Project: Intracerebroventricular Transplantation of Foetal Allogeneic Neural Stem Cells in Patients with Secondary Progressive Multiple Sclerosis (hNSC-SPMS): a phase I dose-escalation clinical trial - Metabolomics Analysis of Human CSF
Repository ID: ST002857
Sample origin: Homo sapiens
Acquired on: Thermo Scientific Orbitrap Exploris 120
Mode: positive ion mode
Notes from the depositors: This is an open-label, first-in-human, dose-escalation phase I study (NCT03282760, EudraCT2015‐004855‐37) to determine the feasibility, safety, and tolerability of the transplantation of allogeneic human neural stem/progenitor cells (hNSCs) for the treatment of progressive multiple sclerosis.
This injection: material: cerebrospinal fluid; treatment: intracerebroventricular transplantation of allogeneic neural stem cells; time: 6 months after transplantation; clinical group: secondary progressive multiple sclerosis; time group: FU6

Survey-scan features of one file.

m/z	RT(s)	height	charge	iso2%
503.1078	234	7.5e4	-	-
835.9190	234	3.2e5	-	-
955.1207	234	2.2e5	-	-
131.9298	234	1.7e5	-	-
954.1927	234	1.3e5	-	-
77.0011	234	1.3e5	-	-
238.4626	234	1.2e5	-	-
115.5221	234	1.0e5	-	-
267.1955	234	9.0e4	-	-
174.9534	234	4.1e5	-	-
835.9813	234	4.0e5	-	-
318.8867	234	2.7e5	-	-
953.8355	234	2.6e5	-	-
890.5805	234	2.6e5	-	-
834.9190	234	2.5e5	-	-
610.1845	234	1.1e5	-	-
890.3806	235	3.0e5	1	-
890.6472	235	2.8e5	-	-
890.5134	235	2.6e5	-	-
835.0442	235	2.4e5	1	-
891.4464	235	2.1e5	3	-
836.2321	235	2.0e5	-	-
954.0507	235	1.9e5	-	-
837.3537	235	8.8e4	-	-
180.9505	235	8.1e4	-	-
835.7946	235	5.7e5	-	-
955.2638	235	4.3e5	-	-
953.9057	235	2.9e5	2	-
891.8460	235	2.4e5	-	-
955.3350	235	2.3e5	-	-
890.4466	235	2.2e5	-	-
891.2450	235	1.4e5	3	-
934.6122	235	1.3e5	-	-
934.5385	235	1.0e5	-	-
536.1657	235	9.4e4	-	-
104.0084	235	7.6e4	-	-
955.1909	235	3.2e5	-	-
785.9244	235	1.6e5	-	-
829.4796	235	1.3e5	-	-
631.1931	235	9.4e4	-	-
891.6455	236	2.2e5	-	-
785.8061	236	2.0e5	-	-
954.1192	236	1.9e5	-	-
282.9104	236	2.5e5	-	-
785.7478	236	1.9e5	-	-
903.2218	236	1.8e5	-	-
890.7784	236	1.2e5	-	-
611.1686	236	9.3e4	-	-
890.3110	236	2.5e5	-	-
890.7129	236	1.9e5	-	-
834.9832	236	1.9e5	-	-
98.0162	236	1.3e5	-	-
835.1071	236	1.2e5	-	-
956.1170	236	1.1e5	-	-
954.3353	236	9.3e4	-	-
114.5585	236	6.8e4	-	-
785.8667	237	1.8e5	1	-
786.5705	237	1.3e5	-	-
95.0029	237	9.2e4	-	-
786.9836	237	1.7e5	-	-
955.0492	237	3.3e5	-	-
575.1055	237	1.5e5	-	-
891.3793	237	1.5e5	-	-
786.9256	237	1.2e5	-	-
147.9837	237	8.5e4	-	-
503.1077	237	6.2e4	-	-
786.8063	237	1.5e5	-	-
890.8479	237	9.8e4	-	-
247.9433	237	7.5e4	-	-
119.5157	237	7.2e4	-	-
199.0294	238	1.4e5	-	-
120.0256	238	7.2e4	-	-
891.9796	238	1.4e5	-	-
114.5189	238	6.3e4	-	-
103.0089	238	5.6e4	-	-
610.1845	238	8.6e4	-	-
836.1067	238	7.5e4	-	-
411.0939	238	9.4e4	-	-
94.5469	238	7.4e4	-	-
125.9537	238	6.7e4	-	-
271.9166	238	6.1e4	-	-
636.1489	238	5.3e4	-	-
93.0042	239	1.9e5	-	-
835.6673	239	8.8e4	-	-
596.1561	239	5.8e4	-	-
834.9187	239	1.8e5	-	-
835.2328	239	6.5e4	-	-
302.9160	239	5.2e4	-	-
891.4460	239	1.5e5	-	-
786.6882	240	8.8e4	-	-
742.1984	240	7.9e4	-	-
98.0162	240	5.4e4	-	-
954.2616	240	6.8e4	-	-
649.1247	240	8.4e4	-	-
557.1732	240	6.1e4	-	-
456.1683	240	5.8e4	-	-
955.4783	241	1.2e5	-	-
91.0276	241	9.4e4	-	-
145.0353	241	2.5e5	-	-
102.0096	241	1.4e5	-	-
